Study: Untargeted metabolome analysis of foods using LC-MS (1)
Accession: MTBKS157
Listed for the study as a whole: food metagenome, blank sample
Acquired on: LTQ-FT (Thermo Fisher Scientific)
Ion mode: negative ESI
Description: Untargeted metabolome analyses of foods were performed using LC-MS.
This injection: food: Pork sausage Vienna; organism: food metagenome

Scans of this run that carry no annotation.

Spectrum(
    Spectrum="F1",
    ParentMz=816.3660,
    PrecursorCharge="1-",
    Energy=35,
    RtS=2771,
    mz_values=[356.226,381.216,504.335,561.362,594.498,613.183,658.326,659.452,715.468,772.405,773.458,789.561,793.642,798.419],
    intensity_values=[3.6,5.8,25.4,5.3,4.0,3.9,41.4,5.2,5.9,100.0,12.4,3.9,4.9,16.3]
)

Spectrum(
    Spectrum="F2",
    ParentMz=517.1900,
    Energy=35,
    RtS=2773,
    mz_values=[162.936,307.144,470.921,480.977,487.141,498.875],
    intensity_values=[9.9,100.0,12.8,2.0,2.6,3.8]
)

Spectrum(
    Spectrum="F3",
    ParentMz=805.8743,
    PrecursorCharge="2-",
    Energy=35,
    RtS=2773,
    mz_values=[739.606,766.260,774.979,775.624,779.274,779.918,780.555,788.278,789.065,797.092],
    intensity_values=[3.2,2.5,4.5,6.0,14.6,6.0,2.7,100.0,31.6,37.1]
)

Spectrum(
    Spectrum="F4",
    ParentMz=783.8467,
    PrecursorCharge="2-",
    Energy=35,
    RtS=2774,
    mz_values=[346.213,411.340,671.095,673.548,702.079,711.051,738.238,758.890,765.656,766.422,774.747,992.522,993.539,1422.555],
    intensity_values=[2.7,3.1,7.1,5.6,100.0,93.0,2.3,2.5,29.8,18.7,25.0,8.1,2.9,4.1]
)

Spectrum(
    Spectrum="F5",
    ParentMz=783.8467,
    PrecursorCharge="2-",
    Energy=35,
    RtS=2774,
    mz_values=[511.445,702.131,702.980,710.757,711.439,712.141,719.888,765.823,766.543,767.237,774.808,775.541,992.566,993.475],
    intensity_values=[3.5,100.0,18.6,33.7,39.5,3.5,6.9,48.1,9.7,3.9,50.7,13.1,9.6,6.0]
)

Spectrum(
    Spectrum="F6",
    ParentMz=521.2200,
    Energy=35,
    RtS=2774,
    mz_values=[269.299,294.251,356.346,366.299,384.220,431.381,459.288,460.031,475.094,477.328,493.365,494.506,503.292,504.347],
    intensity_values=[8.7,21.4,7.9,100.0,64.1,6.8,57.4,12.6,16.8,25.2,47.8,9.8,77.1,6.8]
)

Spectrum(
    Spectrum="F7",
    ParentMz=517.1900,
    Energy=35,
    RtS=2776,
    mz_values=[162.950,247.096,307.160,426.980,470.822,480.980,482.098,499.042],
    intensity_values=[7.2,3.6,100.0,2.5,19.2,2.2,2.0,4.2]
)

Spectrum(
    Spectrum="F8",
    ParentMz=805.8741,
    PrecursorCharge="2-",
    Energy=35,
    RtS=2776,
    mz_values=[775.181,779.224,780.086,788.207,789.024,797.043],
    intensity_values=[4.1,10.7,7.2,100.0,24.0,33.7]
)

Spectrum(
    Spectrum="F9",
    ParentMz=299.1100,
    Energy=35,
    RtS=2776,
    mz_values=[113.898,136.981,166.078,178.922,183.992,253.141,255.285,281.076,283.064],
    intensity_values=[12.1,100.0,4.1,2.3,17.3,2.2,3.8,3.6,2.6]
)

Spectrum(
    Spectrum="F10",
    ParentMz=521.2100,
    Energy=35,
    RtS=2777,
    mz_values=[225.081,269.201,294.287,312.208,356.420,366.238,384.304,425.025,431.275,459.279,475.042,477.275,493.305,503.346],
    intensity_values=[25.6,14.4,19.9,11.3,10.4,85.0,81.3,6.7,6.5,100.0,16.6,23.0,61.1,88.4]
)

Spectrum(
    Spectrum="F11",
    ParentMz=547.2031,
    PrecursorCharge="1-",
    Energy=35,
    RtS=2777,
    mz_values=[262.977,307.170,373.434,385.290,463.269,469.380,473.078,488.480,500.753,501.366,502.129,511.067,515.416,529.010],
    intensity_values=[3.7,100.0,5.3,4.3,4.5,4.0,4.9,6.1,17.5,3.7,4.9,4.5,4.3,31.9]
)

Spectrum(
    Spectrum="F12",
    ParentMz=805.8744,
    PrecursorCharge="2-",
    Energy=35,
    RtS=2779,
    mz_values=[739.591,766.665,770.672,775.254,778.878,779.634,788.225,789.019,797.079],
    intensity_values=[2.0,2.4,2.5,5.2,4.3,14.0,100.0,23.3,27.3]
)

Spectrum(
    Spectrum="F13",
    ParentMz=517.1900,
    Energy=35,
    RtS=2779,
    mz_values=[163.043,307.116,415.261,421.193,470.859,499.226],
    intensity_values=[15.1,100.0,2.2,2.5,18.9,6.7]
)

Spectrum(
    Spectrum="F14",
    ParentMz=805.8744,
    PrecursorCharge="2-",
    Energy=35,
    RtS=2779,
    mz_values=[766.628,775.695,779.755,780.615,788.665,789.520,797.513],
    intensity_values=[2.5,4.3,12.0,4.2,100.0,15.4,34.6]
)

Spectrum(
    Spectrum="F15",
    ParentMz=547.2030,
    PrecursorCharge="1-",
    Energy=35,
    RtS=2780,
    mz_values=[163.053,269.205,307.165,385.130,411.161,416.394,431.399,441.260,457.550,463.167,500.823,510.606,511.355,529.154],
    intensity_values=[4.8,3.4,100.0,5.0,3.5,3.3,3.2,3.6,4.9,3.9,15.1,4.6,10.2,11.0]
)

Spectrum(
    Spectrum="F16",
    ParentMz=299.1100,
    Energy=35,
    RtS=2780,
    mz_values=[114.060,136.955,184.040,253.028,255.167,281.162],
    intensity_values=[4.0,100.0,8.3,2.0,2.4,5.8]
)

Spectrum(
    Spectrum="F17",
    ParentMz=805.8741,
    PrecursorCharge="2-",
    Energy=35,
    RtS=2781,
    mz_values=[766.643,771.070,775.407,779.719,780.588,788.660,789.542,797.475],
    intensity_values=[2.6,2.3,3.2,14.9,4.0,100.0,13.5,31.8]
)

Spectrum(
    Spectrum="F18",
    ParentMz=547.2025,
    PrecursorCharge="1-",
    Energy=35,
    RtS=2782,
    mz_values=[163.122,249.044,307.131,388.145,418.010,499.712,500.969,528.644,529.458,530.331],
    intensity_values=[7.5,2.1,100.0,3.5,4.3,3.5,16.5,5.3,2.2,2.5]
)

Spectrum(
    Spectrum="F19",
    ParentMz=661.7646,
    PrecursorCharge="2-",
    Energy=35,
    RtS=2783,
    mz_values=[533.313,552.739,553.340,561.796,562.576,637.944,643.822,644.430,646.861,647.463,652.981,1088.405,1106.429,1107.260],
    intensity_values=[9.2,29.6,13.3,23.9,9.6,10.0,37.2,19.6,9.9,7.5,100.0,13.7,15.7,7.6]
)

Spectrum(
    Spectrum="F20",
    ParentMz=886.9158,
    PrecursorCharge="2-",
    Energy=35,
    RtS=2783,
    mz_values=[661.560,665.556,672.750,730.411,748.539,837.520,847.079,855.972,859.895,860.985,869.043,870.129,878.180,1345.515],
    intensity_values=[6.4,2.7,6.3,3.9,4.5,4.6,6.6,5.8,3.0,3.4,100.0,7.3,3.0,5.4]
)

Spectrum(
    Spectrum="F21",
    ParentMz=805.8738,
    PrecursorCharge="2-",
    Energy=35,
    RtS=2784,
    mz_values=[672.560,766.009,770.186,775.052,779.166,788.061,789.001,796.990],
    intensity_values=[2.0,3.4,2.9,5.5,18.5,100.0,2.1,4.0]
)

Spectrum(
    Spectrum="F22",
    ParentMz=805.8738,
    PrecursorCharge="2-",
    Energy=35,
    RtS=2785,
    mz_values=[775.666,779.752,780.643,788.702,789.612,797.553],
    intensity_values=[4.2,12.0,4.3,100.0,11.1,30.3]
)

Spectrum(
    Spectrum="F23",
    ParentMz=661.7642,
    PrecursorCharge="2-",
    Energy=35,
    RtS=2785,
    mz_values=[524.283,533.154,545.215,553.077,562.020,638.046,644.089,647.142,653.016,1088.580,1089.418,1106.461,1107.521,1160.609],
    intensity_values=[6.9,5.4,11.0,17.5,30.3,5.4,38.5,9.6,100.0,10.3,3.9,12.3,6.1,6.5]
)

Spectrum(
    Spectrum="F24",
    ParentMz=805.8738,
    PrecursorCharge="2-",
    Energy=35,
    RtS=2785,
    mz_values=[740.677,767.182,776.082,780.307,781.070,789.176,790.046,798.013],
    intensity_values=[2.3,2.8,4.7,12.7,5.9,100.0,14.5,31.5]
)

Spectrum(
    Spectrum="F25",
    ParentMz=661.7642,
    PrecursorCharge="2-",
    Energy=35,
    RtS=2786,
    mz_values=[524.211,552.990,561.946,588.548,638.133,644.026,644.806,646.876,652.940,653.901,1088.505,1089.452,1106.425,1107.556],
    intensity_values=[4.5,21.4,16.2,4.4,6.0,29.3,9.3,9.3,100.0,6.5,8.3,4.7,7.1,5.3]
)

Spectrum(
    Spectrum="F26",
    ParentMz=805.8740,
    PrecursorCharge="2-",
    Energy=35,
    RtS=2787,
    mz_values=[739.450,766.100,770.352,774.889,779.171,788.064,788.976,796.910],
    intensity_values=[2.2,4.1,3.0,5.9,19.7,100.0,2.4,3.8]
)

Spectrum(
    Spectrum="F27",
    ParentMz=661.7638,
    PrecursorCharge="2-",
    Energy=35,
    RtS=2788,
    mz_values=[524.546,533.411,552.789,553.496,561.825,562.440,588.232,638.081,643.747,644.402,647.077,652.855,653.487,1106.410],
    intensity_values=[26.3,13.3,36.7,26.8,40.1,14.8,15.9,19.3,54.7,58.2,41.8,100.0,32.6,30.7]
)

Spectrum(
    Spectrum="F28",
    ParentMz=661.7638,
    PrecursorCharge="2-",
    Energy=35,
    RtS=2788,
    mz_values=[533.114,552.921,553.769,562.031,617.436,638.475,644.186,646.971,653.017,1088.468,1089.370,1106.543,1107.721,1177.411],
    intensity_values=[13.2,33.5,4.5,17.5,7.1,12.9,32.1,11.1,100.0,6.4,6.4,13.3,4.9,6.8]
)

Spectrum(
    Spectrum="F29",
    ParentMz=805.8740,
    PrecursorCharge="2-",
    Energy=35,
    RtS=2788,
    mz_values=[740.520,767.117,776.139,780.188,781.180,789.115,790.022,798.001],
    intensity_values=[3.1,2.3,6.4,15.1,5.5,100.0,15.4,42.4]
)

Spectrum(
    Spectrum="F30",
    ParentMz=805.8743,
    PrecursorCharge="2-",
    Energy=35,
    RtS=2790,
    mz_values=[739.525,766.069,770.368,774.936,779.288,788.059,796.918],
    intensity_values=[2.1,2.4,2.5,5.0,19.8,100.0,4.4]
)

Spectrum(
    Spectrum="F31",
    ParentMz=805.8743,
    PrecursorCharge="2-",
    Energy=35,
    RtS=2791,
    mz_values=[739.818,766.148,770.515,775.193,779.241,779.942,788.263,797.015],
    intensity_values=[2.5,3.9,3.3,5.1,15.1,3.5,100.0,9.3]
)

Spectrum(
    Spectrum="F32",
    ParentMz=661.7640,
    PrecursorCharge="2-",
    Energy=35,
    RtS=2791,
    mz_values=[533.226,533.891,536.367,552.930,553.876,562.102,638.047,644.025,644.892,652.966,653.969,1088.246,1089.417,1107.105],
    intensity_values=[5.2,7.5,7.8,18.0,9.1,25.9,6.2,26.3,10.6,100.0,11.3,13.6,6.4,11.7]
)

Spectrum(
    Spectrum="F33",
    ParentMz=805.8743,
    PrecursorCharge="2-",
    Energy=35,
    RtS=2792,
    mz_values=[767.327,771.458,776.021,776.657,780.156,781.115,785.181,789.204,789.987,790.682,798.141],
    intensity_values=[3.2,3.3,5.1,2.2,14.0,4.1,4.0,100.0,20.4,4.0,35.0]
)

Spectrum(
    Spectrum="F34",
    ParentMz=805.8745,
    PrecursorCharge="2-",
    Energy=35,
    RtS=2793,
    mz_values=[766.319,770.522,775.173,779.259,780.015,788.265,796.927],
    intensity_values=[2.6,2.1,7.8,15.1,3.5,100.0,10.6]
)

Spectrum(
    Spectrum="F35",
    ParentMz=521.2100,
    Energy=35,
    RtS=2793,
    mz_values=[225.008,294.115,356.383,366.264,384.277,431.361,459.358,475.289,477.216,483.268,485.108,493.333,494.489,503.354],
    intensity_values=[8.2,12.9,3.9,49.9,70.4,5.0,40.7,19.5,17.1,4.5,8.7,100.0,8.6,44.5]
)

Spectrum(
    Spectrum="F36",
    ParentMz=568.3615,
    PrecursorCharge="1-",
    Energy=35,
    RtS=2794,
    mz_values=[508.463,521.978,550.131],
    intensity_values=[100.0,2.5,3.0]
)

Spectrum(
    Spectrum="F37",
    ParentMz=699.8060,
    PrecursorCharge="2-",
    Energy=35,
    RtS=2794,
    mz_values=[537.528,546.453,555.507,595.025,603.854,655.845,672.849,673.505,680.202,681.776,682.458,690.983,1075.767,1093.599],
    intensity_values=[2.8,14.0,23.0,9.1,47.4,3.4,9.1,10.0,3.4,100.0,11.7,3.4,4.0,2.6]
)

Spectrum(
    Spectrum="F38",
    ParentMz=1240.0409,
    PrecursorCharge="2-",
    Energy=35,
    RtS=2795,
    mz_values=[914.750,1076.534,1122.504,1182.552,1194.018,1199.641,1208.728,1209.520,1215.568,1216.473,1217.768,1221.434,1963.721,1988.177],
    intensity_values=[3.5,2.7,2.8,6.6,3.9,36.0,87.9,11.1,5.3,3.6,100.0,7.5,13.2,5.7]
)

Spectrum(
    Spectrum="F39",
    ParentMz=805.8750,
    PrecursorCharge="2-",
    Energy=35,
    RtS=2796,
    mz_values=[766.245,767.056,770.637,775.126,779.205,779.884,784.310,788.165,789.045,797.026],
    intensity_values=[4.3,2.5,3.6,7.7,14.5,4.9,3.7,100.0,12.1,18.1]
)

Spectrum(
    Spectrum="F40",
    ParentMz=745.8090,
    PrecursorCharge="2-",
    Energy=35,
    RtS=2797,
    mz_values=[616.831,620.914,625.981,629.347,657.300,663.487,666.718,679.499,715.879,722.126,728.121,731.055,736.984,1088.354],
    intensity_values=[5.7,11.8,3.5,3.8,5.8,4.0,4.4,21.3,3.0,10.6,33.9,20.0,100.0,3.2]
)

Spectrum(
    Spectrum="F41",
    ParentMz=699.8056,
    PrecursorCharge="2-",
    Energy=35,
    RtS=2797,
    mz_values=[224.997,555.301,556.208,594.957,603.935,650.236,653.127,653.867,663.141,667.877,672.819,681.963,1067.437,1093.343],
    intensity_values=[3.9,10.8,4.3,16.0,30.5,5.5,3.7,3.4,3.9,5.7,26.5,100.0,4.1,3.6]
)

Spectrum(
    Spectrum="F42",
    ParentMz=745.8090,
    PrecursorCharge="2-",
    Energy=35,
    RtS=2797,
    mz_values=[616.999,620.592,621.385,629.785,663.533,672.582,679.700,680.411,722.315,727.864,728.572,730.836,737.060,737.984],
    intensity_values=[3.9,11.4,2.0,3.8,2.5,2.1,15.9,2.6,6.0,16.7,10.2,5.4,100.0,15.0]
)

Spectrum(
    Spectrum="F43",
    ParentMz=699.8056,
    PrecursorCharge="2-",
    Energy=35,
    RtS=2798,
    mz_values=[306.371,547.173,555.661,595.507,604.103,613.399,640.206,645.149,655.695,673.174,682.069,682.911,1081.152,1190.424],
    intensity_values=[2.3,7.9,5.3,3.6,39.5,3.8,4.0,2.6,10.0,11.0,100.0,2.8,2.4,4.3]
)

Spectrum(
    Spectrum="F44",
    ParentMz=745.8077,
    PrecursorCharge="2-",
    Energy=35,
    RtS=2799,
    mz_values=[616.998,620.689,663.553,679.246,679.918,688.380,721.863,723.332,727.836,728.457,731.007,736.872,737.507,1161.480],
    intensity_values=[2.8,12.2,5.5,13.6,9.2,4.2,7.4,3.3,27.0,15.7,8.5,100.0,21.0,2.7]
)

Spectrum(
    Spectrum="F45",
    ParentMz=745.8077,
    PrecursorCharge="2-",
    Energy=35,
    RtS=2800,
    mz_values=[620.535,621.484,625.796,629.525,657.491,663.681,679.534,688.859,722.031,728.202,728.904,731.156,731.982,737.168],
    intensity_values=[7.3,2.2,2.9,3.9,2.4,4.1,9.4,2.0,6.6,28.4,6.7,13.0,2.2,100.0]
)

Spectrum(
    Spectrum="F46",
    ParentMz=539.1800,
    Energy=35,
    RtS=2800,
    mz_values=[241.071,381.376,448.991,493.192,503.340,521.173],
    intensity_values=[2.5,2.0,3.9,2.7,3.9,100.0]
)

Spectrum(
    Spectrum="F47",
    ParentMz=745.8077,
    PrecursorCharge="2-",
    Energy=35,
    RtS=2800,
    mz_values=[620.604,621.500,629.780,657.811,680.106,688.840,722.283,728.374,729.136,731.563,732.465,737.416,738.562],
    intensity_values=[4.6,3.4,3.0,2.6,10.3,5.5,4.0,17.5,7.7,5.2,2.7,100.0,3.8]
)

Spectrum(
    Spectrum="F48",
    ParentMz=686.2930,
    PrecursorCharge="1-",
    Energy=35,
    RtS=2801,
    mz_values=[208.030,241.271,372.086,388.469,400.228,477.443,505.411,531.353,549.293,580.487,624.237,642.329,667.805,668.427],
    intensity_values=[4.3,5.3,9.1,5.2,4.5,18.4,7.4,10.9,14.3,9.3,6.9,100.0,7.6,5.5]
)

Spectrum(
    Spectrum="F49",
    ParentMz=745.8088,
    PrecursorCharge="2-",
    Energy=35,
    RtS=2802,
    mz_values=[617.032,620.338,620.981,626.398,629.547,679.546,688.659,713.283,721.880,727.921,728.542,730.846,731.527,737.130],
    intensity_values=[3.8,8.4,4.5,2.8,4.6,16.6,3.1,2.8,6.5,23.4,9.7,7.1,3.3,100.0]
)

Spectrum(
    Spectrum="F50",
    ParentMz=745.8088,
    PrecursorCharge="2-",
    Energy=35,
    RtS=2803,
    mz_values=[617.002,620.656,629.081,629.925,657.619,679.642,688.570,722.154,728.170,728.895,731.055,737.043,737.867],
    intensity_values=[2.0,10.5,2.2,2.7,4.5,14.1,5.4,9.6,24.3,4.2,8.5,100.0,12.7]
)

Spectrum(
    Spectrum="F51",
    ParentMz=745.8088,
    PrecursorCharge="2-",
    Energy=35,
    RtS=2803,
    mz_values=[617.138,620.866,629.684,657.762,680.068,688.739,722.233,723.069,728.263,729.141,731.280,732.076,737.245,738.043],
    intensity_values=[2.3,9.0,4.3,2.7,6.4,3.5,4.9,4.4,17.5,9.6,7.8,4.1,100.0,20.1]
)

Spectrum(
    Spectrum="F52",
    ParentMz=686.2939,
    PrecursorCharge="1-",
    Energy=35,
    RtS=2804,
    mz_values=[315.086,388.359,433.362,450.218,477.448,549.288,586.109,598.494,624.329,640.042,642.460,654.278,656.412,668.322],
    intensity_values=[9.2,11.4,4.4,8.1,5.4,7.4,4.2,10.5,13.3,12.3,100.0,6.2,7.1,13.1]
)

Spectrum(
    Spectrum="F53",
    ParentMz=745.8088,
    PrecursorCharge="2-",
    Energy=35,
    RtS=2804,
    mz_values=[617.626,621.118,622.253,630.321,664.530,680.227,689.119,713.315,723.058,728.790,729.402,731.836,732.531,737.945],
    intensity_values=[2.9,9.3,2.6,3.0,4.1,4.9,4.8,2.5,5.9,12.4,5.2,5.2,3.8,100.0]
)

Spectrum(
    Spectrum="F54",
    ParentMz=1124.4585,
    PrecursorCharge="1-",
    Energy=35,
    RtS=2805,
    mz_values=[647.406,873.561,1076.540,1088.404,1094.382,1106.398],
    intensity_values=[5.0,5.0,8.2,4.1,2.3,100.0]
)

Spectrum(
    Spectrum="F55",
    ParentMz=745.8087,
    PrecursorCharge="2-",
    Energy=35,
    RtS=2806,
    mz_values=[617.087,621.108,666.793,679.772,680.612,688.544,722.314,723.137,728.532,729.392,731.158,732.079,737.225,737.992],
    intensity_values=[2.7,6.0,3.8,5.2,3.2,5.5,7.7,3.9,28.4,2.9,7.0,2.6,100.0,28.1]
)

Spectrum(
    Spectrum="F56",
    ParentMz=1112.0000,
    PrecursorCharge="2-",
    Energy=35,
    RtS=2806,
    mz_values=[1032.070,1065.367,1071.660,1080.688,1089.754,1092.931],
    intensity_values=[5.7,2.2,31.7,83.6,100.0,2.0]
)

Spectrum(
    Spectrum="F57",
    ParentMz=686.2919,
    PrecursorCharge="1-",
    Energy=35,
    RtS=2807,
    mz_values=[388.215,389.395,416.242,433.134,480.267,507.146,549.300,597.999,632.418,639.516,642.440,649.924,650.619,668.323],
    intensity_values=[9.5,8.1,9.0,12.3,15.2,8.4,37.5,8.2,8.4,9.1,100.0,11.5,8.9,22.3]
)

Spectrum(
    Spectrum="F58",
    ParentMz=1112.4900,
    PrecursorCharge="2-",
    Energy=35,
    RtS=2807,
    mz_values=[1071.990,1072.624,1081.120,1090.208,1094.140],
    intensity_values=[19.3,9.6,100.0,73.5,7.4]
)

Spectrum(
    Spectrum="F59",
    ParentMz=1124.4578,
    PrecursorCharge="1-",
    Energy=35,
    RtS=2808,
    mz_values=[647.256,873.407,959.484,1076.353,1088.551,1094.271,1106.395],
    intensity_values=[2.7,7.1,2.2,3.5,4.4,4.0,100.0]
)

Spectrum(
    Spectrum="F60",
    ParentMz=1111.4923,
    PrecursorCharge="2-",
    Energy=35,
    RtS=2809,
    mz_values=[1023.363,1032.157,1071.801,1072.712,1080.719,1089.704,1093.682],
    intensity_values=[2.2,3.7,40.3,2.2,83.7,100.0,4.8]
)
